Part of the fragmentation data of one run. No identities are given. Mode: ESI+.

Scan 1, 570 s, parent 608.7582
	87.0489(19%)
	89.0628(19%)
	117.0955(86%)
	133.0910(25%)
	157.1255(37%)
	175.1362(50%)
	177.1170(22%)
	233.1785(29%)
	313.2027(46%)
	331.2091(30%)
	333.1915(31%)
	351.2305(19%)
	371.2442(23%)
	380.2477(19%)
	389.2513(76%)
	391.2317(32%)
	410.2607(29%)
	447.2967(100%)
	448.3005(20%)
	449.2721(28%)
	497.3236(20%)
	505.3369(64%)
	506.3380(24%)
	507.3139(25%)
	526.8480(21%)
	563.3771(44%)
	564.3776(20%)
	565.3527(26%)
	605.4008(54%)
	605.7391(28%)

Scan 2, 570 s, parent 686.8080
	99.0855(29%)
	115.0801(27%)
	117.0947(100%)
	133.0901(55%)
	157.1256(21%)
	175.1366(50%)
	177.1153(31%)
	233.1785(36%)
	313.1998(16%)
	389.2527(48%)
	393.2092(23%)
	433.2768(22%)
	447.2939(48%)
	449.2746(17%)
	451.2566(21%)
	469.2953(17%)
	491.3186(20%)
	498.3088(17%)
	505.3335(31%)
	506.3416(19%)
	509.2938(20%)
	563.3755(47%)
	621.4188(41%)
	625.3746(17%)
	639.3905(17%)
	679.4570(20%)
	681.4430(17%)
	683.1169(29%)
	683.4485(90%)
	683.7855(71%)
	684.1242(19%)
	684.4517(23%)
	684.9631(63%)
	685.2109(79%)

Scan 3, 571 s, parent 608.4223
	87.0488(22%)
	89.0644(23%)
	99.0834(27%)
	115.0802(18%)
	117.0957(57%)
	157.1246(20%)
	175.1370(47%)
	177.1162(28%)
	233.1798(28%)
	313.2008(35%)
	331.2071(26%)
	333.1944(28%)
	389.2550(75%)
	390.2592(20%)
	391.2314(36%)
	410.2608(36%)
	429.2878(18%)
	438.2944(18%)
	445.2800(18%)
	447.2961(92%)
	448.2964(23%)
	449.2720(24%)
	468.2999(28%)
	505.3348(90%)
	506.3352(18%)
	563.3795(47%)
	564.3768(19%)
	565.3574(21%)
	605.0647(100%)
	605.4005(76%)
	605.7358(41%)

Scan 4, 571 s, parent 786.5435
	99.0848(2%)
	115.0793(1%)
	117.0951(6%)
	157.1075(3%)
	157.1264(3%)
	175.1374(6%)
	186.1288(4%)
	215.1489(2%)
	233.1789(3%)
	244.1691(1%)
	313.2029(2%)
	331.2122(2%)
	371.2410(1%)
	389.2540(7%)
	390.2577(1%)
	447.2967(7%)
	448.2988(2%)
	503.3199(1%)
	505.3351(7%)
	506.3416(2%)
	563.3781(7%)
	564.3829(2%)
	619.4031(1%)
	621.4179(6%)
	622.4229(2%)
	679.4628(6%)
	680.4641(2%)
	737.5027(4%)
	738.5039(2%)
	764.1976(1%)
	764.5302(2%)
	764.8621(2%)
	766.1735(2%)
	766.5055(2%)
	766.8478(1%)
	786.5416(100%)

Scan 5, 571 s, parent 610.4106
	99.0845(3%)
	117.0953(9%)
	157.1258(3%)
	175.1372(6%)
	186.1274(2%)
	233.1807(3%)
	313.1993(3%)
	331.2109(3%)
	342.2268(3%)
	381.2386(4%)
	389.2575(10%)
	390.2558(3%)
	391.2331(3%)
	410.2599(4%)
	439.2806(5%)
	447.2948(13%)
	448.2952(3%)
	449.2711(5%)
	497.3222(3%)
	505.3327(7%)
	506.3383(3%)
	507.3171(3%)
	526.3458(3%)
	563.3756(9%)
	565.3557(3%)
	610.4092(100%)

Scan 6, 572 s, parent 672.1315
	87.0490(48%)
	89.0634(37%)
	99.0849(49%)
	115.0791(33%)
	117.0953(100%)
	133.0896(54%)
	157.1257(34%)
	175.1374(58%)
	177.1157(40%)
	233.1793(38%)
	377.2173(23%)
	389.2504(50%)
	407.2264(24%)
	433.2801(30%)
	447.2926(79%)
	505.3342(74%)
	535.3434(27%)
	563.3761(52%)
	593.3837(27%)
	621.4150(44%)
	623.3990(24%)
	639.3925(33%)
	651.4288(23%)
	653.4069(28%)
	668.7747(68%)
	669.1106(83%)
	669.4402(94%)
	669.9340(46%)
	670.4327(35%)

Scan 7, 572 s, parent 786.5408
	87.0484(1%)
	99.0848(2%)
	115.0789(2%)
	117.0949(7%)
	157.1087(3%)
	157.1248(2%)
	175.1366(5%)
	186.1282(4%)
	215.1496(2%)
	233.1777(3%)
	244.1693(1%)
	273.1900(1%)
	313.2007(2%)
	331.2110(2%)
	371.2420(2%)
	389.2527(8%)
	390.2556(1%)
	447.2938(8%)
	448.2977(2%)
	503.3205(1%)
	505.3354(7%)
	506.3386(2%)
	563.3763(7%)
	564.3804(2%)
	621.4183(6%)
	622.4236(2%)
	679.4614(6%)
	680.4630(2%)
	737.5024(4%)
	738.5067(2%)
	764.1913(1%)
	764.5287(1%)
	764.8591(1%)
	766.1768(1%)
	766.5063(2%)
	786.5411(100%)

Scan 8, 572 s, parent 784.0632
	99.0846(9%)
	115.0797(12%)
	117.0949(35%)
	157.1082(11%)
	157.1260(16%)
	175.1363(29%)
	186.1274(15%)
	215.1480(9%)
	233.1770(19%)
	291.2189(6%)
	313.2010(11%)
	331.2101(10%)
	371.2432(6%)
	389.2540(23%)
	390.2573(6%)
	447.2947(33%)
	448.2979(7%)
	505.3353(31%)
	506.3410(7%)
	563.3779(26%)
	564.3790(11%)
	621.4210(22%)
	622.4235(7%)
	679.4565(22%)
	680.4608(9%)
	737.5020(18%)
	738.5059(7%)
	764.1903(10%)
	764.5314(10%)
	780.2088(6%)
	780.8491(77%)
	781.1832(100%)
	781.5189(69%)
	781.8508(33%)
	782.1804(16%)
	782.5167(6%)

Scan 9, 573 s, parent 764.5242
	87.0480(6%)
	99.0852(9%)
	115.0804(6%)
	117.0953(18%)
	133.0914(5%)
	157.1100(5%)
	157.1255(11%)
	175.1367(14%)
	186.1276(8%)
	233.1788(8%)
	380.2481(8%)
	389.2538(9%)
	409.2682(13%)
	409.7708(7%)
	438.2903(16%)
	438.7913(6%)
	447.2950(13%)
	467.3112(17%)
	467.8128(7%)
	496.3318(12%)
	496.8335(9%)
	505.3378(14%)
	525.3531(15%)
	525.8545(7%)
	554.3737(11%)
	563.3782(12%)
	583.3947(7%)
	583.8956(6%)
	621.4182(10%)
	679.4617(12%)
	737.5023(14%)
	738.5058(7%)
	761.1635(6%)
	761.5043(8%)
	761.8334(6%)
	764.5287(100%)

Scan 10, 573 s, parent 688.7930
	89.0650(4%)
	99.0844(7%)
	115.0796(5%)
	117.0956(13%)
	133.0901(6%)
	144.0812(5%)
	157.1271(7%)
	175.1362(9%)
	233.1786(6%)
	313.2016(6%)
	353.2080(4%)
	371.2423(5%)
	382.2268(4%)
	389.2526(12%)
	393.2109(9%)
	411.2467(7%)
	440.2702(8%)
	447.2939(15%)
	451.2529(5%)
	469.2907(6%)
	498.3107(6%)
	505.3350(13%)
	506.3384(5%)
	527.3298(6%)
	527.8351(4%)
	556.3566(6%)
	563.3764(12%)
	621.4160(10%)
	625.3790(5%)
	679.4604(9%)
	683.4200(5%)
	685.2113(9%)
	685.4637(8%)
	685.7162(7%)
	688.7928(100%)

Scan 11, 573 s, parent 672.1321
	87.0488(23%)
	89.0648(24%)
	99.0849(22%)
	115.0796(25%)
	117.0952(100%)
	133.0905(36%)
	144.0836(22%)
	157.1268(23%)
	175.1372(62%)
	177.1158(20%)
	233.1790(30%)
	313.2009(25%)
	331.2107(23%)
	349.1858(23%)
	371.2462(30%)
	389.2520(62%)
	407.2287(25%)
	447.2924(59%)
	448.2970(20%)
	505.3355(62%)
	523.3110(27%)
	563.3766(49%)
	564.3845(18%)
	581.3536(25%)
	621.4204(55%)
	639.3926(28%)
	668.4389(31%)
	668.7751(60%)
	669.1100(56%)
	669.4401(61%)
	669.9333(22%)
	670.4314(18%)

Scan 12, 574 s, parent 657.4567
	87.0488(30%)
	115.0796(37%)
	117.0954(67%)
	133.0894(34%)
	157.1259(39%)
	175.1378(57%)
	186.1289(21%)
	233.1799(37%)
	313.2001(24%)
	331.2126(22%)
	361.2200(24%)
	371.2398(25%)
	389.2521(70%)
	419.2632(20%)
	447.2950(66%)
	454.2856(28%)
	463.2879(25%)
	477.3053(21%)
	505.3381(59%)
	521.3356(20%)
	535.3436(20%)
	537.3286(25%)
	563.3769(52%)
	595.3661(20%)
	621.4197(41%)
	653.4122(29%)
	654.0974(49%)
	654.4362(100%)
	654.7731(36%)
	655.1029(31%)

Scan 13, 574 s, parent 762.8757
	87.0482(31%)
	99.0849(38%)
	115.0790(32%)
	117.0952(100%)
	133.0905(20%)
	157.1255(40%)
	175.1369(78%)
	177.1173(19%)
	186.1280(30%)
	233.1784(42%)
	244.1691(19%)
	380.2515(35%)
	389.2532(58%)
	409.2717(42%)
	438.2903(56%)
	438.7912(30%)
	447.2943(60%)
	467.3107(62%)
	467.8121(29%)
	496.3323(66%)
	496.8333(36%)
	505.3362(65%)
	525.3516(46%)
	525.8536(26%)
	554.3740(42%)
	554.8727(26%)
	563.3777(45%)
	583.3959(36%)
	621.4211(58%)
	679.4597(66%)
	736.8223(25%)
	737.1553(38%)
	737.4987(85%)
	738.5062(20%)
	760.8287(68%)
	761.1644(87%)

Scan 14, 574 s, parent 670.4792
	87.0483(13%)
	99.0853(11%)
	115.0793(14%)
	117.0954(40%)
	133.0904(24%)
	157.1249(16%)
	175.1373(28%)
	186.1285(12%)
	233.1796(12%)
	313.2008(12%)
	331.2144(13%)
	349.1865(16%)
	371.2462(12%)
	389.2513(34%)
	418.2563(10%)
	447.2907(39%)
	448.2972(11%)
	465.2648(10%)
	476.3021(11%)
	505.3329(42%)
	506.3367(11%)
	534.3423(11%)
	563.3759(29%)
	564.3757(11%)
	581.3558(12%)
	592.3851(11%)
	621.4175(32%)
	639.3889(17%)
	667.4133(16%)
	668.1049(82%)
	668.4404(100%)
	668.7750(75%)

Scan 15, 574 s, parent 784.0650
	87.0496(7%)
	99.0850(7%)
	115.0793(9%)
	117.0948(31%)
	157.1089(10%)
	157.1254(14%)
	175.1371(32%)
	186.1283(15%)
	215.1484(7%)
	233.1792(17%)
	273.1933(6%)
	313.2021(8%)
	331.2115(9%)
	371.2420(7%)
	389.2537(27%)
	447.2930(26%)
	505.3365(24%)
	506.3414(7%)
	563.3795(26%)
	564.3785(8%)
	621.4207(23%)
	622.4201(10%)
	679.4612(19%)
	680.4655(7%)
	737.5012(17%)
	738.5071(7%)
	764.1985(10%)
	764.5272(12%)
	764.8622(9%)
	780.2074(11%)
	780.5263(8%)
	780.8507(78%)
	781.1842(100%)
	781.5175(72%)
	781.8545(38%)
	782.1855(17%)

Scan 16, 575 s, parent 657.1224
	87.0488(29%)
	99.0848(33%)
	115.0785(28%)
	117.0946(100%)
	133.0897(42%)
	157.1256(36%)
	175.1370(65%)
	177.1162(27%)
	186.1290(27%)
	233.1790(32%)
	305.1592(26%)
	313.2046(36%)
	331.2125(29%)
	363.2023(31%)
	371.2445(25%)
	389.2528(70%)
	396.2428(23%)
	409.2726(27%)
	421.2455(27%)
	425.2670(29%)
	429.2838(24%)
	447.2946(80%)
	454.2860(28%)
	479.2857(33%)
	483.3065(24%)
	505.3340(66%)
	512.3280(24%)
	537.3218(31%)
	563.3785(62%)
	595.3711(33%)
	621.4203(54%)
	653.4160(53%)
	653.7650(64%)
	654.0997(99%)
	654.4338(73%)
	654.7709(34%)

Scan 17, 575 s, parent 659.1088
	99.0843(3%)
	115.0798(4%)
	117.0949(8%)
	133.0898(3%)
	157.1074(3%)
	157.1263(4%)
	175.1366(5%)
	186.1278(3%)
	233.1797(3%)
	305.1598(3%)
	313.2018(4%)
	331.2126(4%)
	351.2281(3%)
	363.2010(4%)
	389.2540(8%)
	409.2706(3%)
	421.2462(3%)
	425.2646(3%)
	433.2793(3%)
	447.2955(10%)
	448.2958(2%)
	454.2869(5%)
	483.3065(3%)
	505.3354(9%)
	506.3384(3%)
	512.3262(3%)
	537.3251(3%)
	563.3728(6%)
	595.3707(3%)
	621.4218(6%)
	653.4112(4%)
	654.4150(2%)
	659.1086(100%)

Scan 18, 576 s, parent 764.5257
	99.0850(7%)
	117.0952(14%)
	157.1090(6%)
	157.1256(7%)
	175.1367(11%)
	186.1294(7%)
	233.1779(7%)
	313.2025(6%)
	371.2424(5%)
	380.2472(8%)
	389.2526(10%)
	409.2691(11%)
	438.2900(16%)
	438.7938(8%)
	447.2952(13%)
	467.3131(16%)
	467.8132(9%)
	496.3312(15%)
	496.8346(8%)
	505.3348(11%)
	525.3557(11%)
	525.8544(6%)
	554.3768(10%)
	554.8756(6%)
	563.3781(10%)
	583.3945(8%)
	612.4150(6%)
	621.4185(11%)
	679.4621(13%)
	680.4635(6%)
	737.5037(12%)
	760.8319(10%)
	761.1662(17%)
	761.5004(14%)
	761.8347(7%)
	764.5292(100%)

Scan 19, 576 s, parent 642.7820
	87.0488(21%)
	99.0847(29%)
	115.0796(31%)
	117.0951(68%)
	133.0904(27%)
	151.0893(21%)
	157.1258(37%)
	175.1365(56%)
	233.1804(29%)
	313.2017(27%)
	331.2094(23%)
	377.2173(35%)
	389.2551(52%)
	432.2756(25%)
	433.2791(24%)
	435.2564(23%)
	447.2986(64%)
	461.2950(27%)
	490.3151(23%)
	491.3221(24%)
	493.2988(33%)
	505.3359(54%)
	551.3394(23%)
	563.3795(45%)
	609.3854(23%)
	621.4192(31%)
	639.1643(24%)
	639.4214(100%)
	639.6668(42%)
	639.7593(54%)
	640.0944(36%)
	640.4129(50%)
	640.9225(31%)

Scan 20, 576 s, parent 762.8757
	99.0847(24%)
	115.0790(22%)
	117.0951(59%)
	157.1264(34%)
	175.1370(53%)
	186.1288(31%)
	233.1789(32%)
	331.2133(16%)
	351.2301(19%)
	380.2480(35%)
	389.2539(39%)
	409.2709(35%)
	409.7715(17%)
	438.2917(49%)
	438.7923(17%)
	447.2955(52%)
	467.3109(48%)
	467.8144(18%)
	496.3338(39%)
	496.8335(20%)
	505.3362(41%)
	525.3533(35%)
	525.8572(19%)
	554.3756(22%)
	563.3779(46%)
	583.3967(21%)
	612.4144(17%)
	621.4189(39%)
	679.4633(46%)
	680.4653(16%)
	736.8219(26%)
	737.1528(25%)
	737.4999(59%)
	738.5053(16%)
	760.8302(77%)
	761.1652(100%)

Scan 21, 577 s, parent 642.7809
	87.0490(31%)
	89.0643(28%)
	99.0840(48%)
	115.0790(33%)
	117.0945(72%)
	133.0898(51%)
	151.0896(31%)
	157.1262(64%)
	175.1364(82%)
	233.1785(44%)
	313.2001(38%)
	331.2119(27%)
	371.2432(36%)
	374.2295(28%)
	377.2184(41%)
	380.2459(27%)
	389.2542(78%)
	403.2532(38%)
	433.2782(29%)
	435.2609(45%)
	447.2935(100%)
	461.2934(29%)
	493.3022(40%)
	505.3369(76%)
	551.3380(33%)
	563.3778(61%)
	609.3800(35%)
	621.4188(50%)
	639.1679(27%)
	639.4225(94%)
	639.6666(31%)
	639.7603(74%)
	640.0977(34%)
	640.4181(41%)
	640.9106(30%)

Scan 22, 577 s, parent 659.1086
	89.0643(3%)
	99.0844(3%)
	117.0952(9%)
	133.0896(4%)
	157.1091(3%)
	157.1264(3%)
	175.1370(6%)
	233.1787(3%)
	313.2033(3%)
	331.2134(3%)
	363.2006(4%)
	367.2229(4%)
	371.2430(4%)
	380.2491(3%)
	389.2537(9%)
	396.2464(4%)
	409.2715(3%)
	421.2441(3%)
	425.2625(4%)
	438.2914(4%)
	447.2945(9%)
	454.2859(4%)
	479.2812(3%)
	483.3030(3%)
	505.3351(7%)
	512.3229(3%)
	563.3752(7%)
	570.3695(3%)
	595.3688(3%)
	621.4210(7%)
	653.4108(5%)
	659.1073(100%)

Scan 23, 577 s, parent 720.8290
	87.0490(41%)
	89.0643(25%)
	99.0845(36%)
	115.0797(32%)
	117.0952(100%)
	133.0902(55%)
	157.1259(42%)
	175.1371(72%)
	177.1176(30%)
	233.1777(39%)
	389.2525(26%)
	391.2333(21%)
	405.2490(23%)
	447.2873(29%)
	449.2744(21%)
	454.2904(20%)
	461.2922(21%)
	463.2928(21%)
	477.3068(29%)
	505.3332(23%)
	535.3459(19%)
	563.3761(21%)
	565.3590(20%)
	621.4128(19%)
	637.4131(24%)
	651.4271(30%)
	653.4092(21%)
	667.4272(22%)
	681.4400(21%)
	695.4504(21%)
	709.4767(27%)
	717.1423(22%)
	717.4739(78%)
	717.8108(98%)
	718.1441(78%)
	718.4766(42%)

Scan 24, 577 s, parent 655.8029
	115.0800(9%)
	117.0954(28%)
	133.0903(12%)
	157.1089(8%)
	157.1255(9%)
	175.1368(24%)
	186.1265(9%)
	233.1791(12%)
	305.1595(11%)
	313.2045(8%)
	331.2120(10%)
	363.1999(13%)
	371.2443(10%)
	389.2555(20%)
	396.2441(8%)
	409.2717(8%)
	425.2610(12%)
	438.2921(8%)
	447.2962(34%)
	448.2984(8%)
	454.2855(10%)
	483.3040(11%)
	505.3348(24%)
	512.3289(11%)
	537.3281(7%)
	563.3792(20%)
	564.3799(7%)
	595.3688(10%)
	621.4219(19%)
	622.4191(7%)
	629.7596(11%)
	630.0997(7%)
	653.4289(94%)
	653.7633(100%)
	654.1005(65%)

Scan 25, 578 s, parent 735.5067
	87.0486(23%)
	89.0644(19%)
	99.0849(34%)
	115.0791(25%)
	117.0951(67%)
	133.0902(32%)
	157.1273(21%)
	166.0952(16%)
	175.1374(57%)
	177.1158(38%)
	233.1790(33%)
	375.2365(16%)
	389.2520(24%)
	419.2649(14%)
	433.2718(17%)
	447.2915(40%)
	481.2704(14%)
	505.3397(33%)
	549.3552(14%)
	563.3769(32%)
	597.3453(15%)
	607.4017(16%)
	621.4166(32%)
	655.3892(15%)
	665.4405(15%)
	679.4641(24%)
	709.4719(14%)
	713.4283(17%)
	731.8121(63%)
	732.1469(100%)
	732.4852(92%)
	732.7479(26%)
	732.8175(33%)
	732.9889(27%)
	733.1545(15%)
	733.4850(14%)

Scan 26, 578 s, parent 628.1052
	87.0479(27%)
	99.0852(41%)
	115.0800(43%)
	117.0954(76%)
	133.0902(39%)
	157.1270(30%)
	175.1368(65%)
	177.1171(32%)
	233.1788(36%)
	313.2020(36%)
	331.2120(32%)
	381.2415(30%)
	389.2543(88%)
	391.2319(41%)
	410.2617(37%)
	433.2791(28%)
	438.2920(28%)
	439.2781(35%)
	447.2968(100%)
	449.2709(36%)
	505.3382(77%)
	507.3181(35%)
	549.3607(30%)
	563.3796(88%)
	565.3570(41%)
	621.4232(50%)
	623.4038(50%)
	624.7522(48%)
	625.0894(66%)
	625.4169(58%)
	626.4237(46%)

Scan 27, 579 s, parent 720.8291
	87.0485(40%)
	89.0643(27%)
	99.0845(35%)
	115.0793(36%)
	117.0948(94%)
	133.0908(44%)
	144.0817(19%)
	157.1267(33%)
	175.1373(73%)
	177.1169(33%)
	233.1795(36%)
	313.2024(19%)
	389.2535(32%)
	391.2328(18%)
	433.2766(23%)
	437.2386(18%)
	447.2934(39%)
	491.3122(24%)
	505.3366(31%)
	535.3472(19%)
	549.3547(21%)
	563.3771(35%)
	607.3947(21%)
	621.4173(37%)
	653.4091(18%)
	665.4448(20%)
	679.4614(25%)
	717.1401(47%)
	717.4735(100%)
	717.8081(85%)
	718.1429(45%)
	718.4774(26%)

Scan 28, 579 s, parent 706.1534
	87.0491(17%)
	89.0641(15%)
	99.0852(15%)
	115.0798(15%)
	117.0951(60%)
	133.0903(30%)
	157.1258(24%)
	175.1371(42%)
	177.1154(18%)
	233.1785(24%)
	389.2490(17%)
	405.2483(14%)
	419.2627(13%)
	446.2901(13%)
	447.2948(17%)
	477.3041(15%)
	505.3288(18%)
	521.3296(14%)
	565.3583(14%)
	579.3709(13%)
	593.3853(13%)
	621.4240(13%)
	637.4108(14%)
	651.4284(15%)
	667.4280(13%)
	681.4413(19%)
	702.4590(14%)
	702.7985(71%)
	703.1332(100%)
	703.4711(65%)
	703.7961(26%)

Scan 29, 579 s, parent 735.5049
	87.0487(16%)
	99.0849(31%)
	115.0795(26%)
	117.0950(59%)
	133.0892(24%)
	144.0801(15%)
	157.1254(20%)
	175.1372(61%)
	177.1172(22%)
	233.1789(29%)
	331.2126(17%)
	371.2423(13%)
	389.2526(31%)
	426.2542(14%)
	433.2677(15%)
	447.2953(36%)
	481.2634(19%)
	505.3354(31%)
	513.3197(15%)
	539.3027(15%)
	563.3769(37%)
	597.3466(16%)
	607.3958(16%)
	621.4182(33%)
	622.4194(13%)
	655.3873(19%)
	679.4612(30%)
	713.4300(18%)
	731.8167(100%)
	732.1490(100%)
	732.4851(77%)
	732.7477(23%)
	732.8120(31%)
	732.9935(15%)
	733.2400(17%)
	733.4884(15%)

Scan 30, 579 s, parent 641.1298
	99.0843(11%)
	115.0800(9%)
	117.0953(24%)
	133.0906(13%)
	157.1258(10%)
	175.1378(21%)
	313.2002(9%)
	319.1728(10%)
	331.2119(9%)
	371.2426(9%)
	374.2292(8%)
	377.2199(13%)
	389.2523(26%)
	409.2729(9%)
	447.2935(39%)
	461.2946(11%)
	461.7955(9%)
	490.3110(10%)
	493.3006(12%)
	505.3355(24%)
	519.3365(8%)
	551.3384(10%)
	563.3757(19%)
	564.3788(8%)
	609.3834(14%)
	621.4174(21%)
	637.6842(14%)
	637.9329(8%)
	638.7542(95%)
	638.9153(17%)
	639.0890(100%)
	639.1693(18%)
	639.4233(82%)

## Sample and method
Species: Mus musculus
MS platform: impact
Study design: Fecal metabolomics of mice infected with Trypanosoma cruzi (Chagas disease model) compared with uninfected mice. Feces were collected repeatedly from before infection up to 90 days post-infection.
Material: feces
Method: LC-MS C18 positive ESI, maXis Impact
Infection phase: post
Health: Chagas disease (infected)
Treatment: Trypanosoma cruzi infection (CL+Luc)
Time: day 35 post-infection
Latitude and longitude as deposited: 32.84 N, 117.26 W
Extract: 50% methanol
Repository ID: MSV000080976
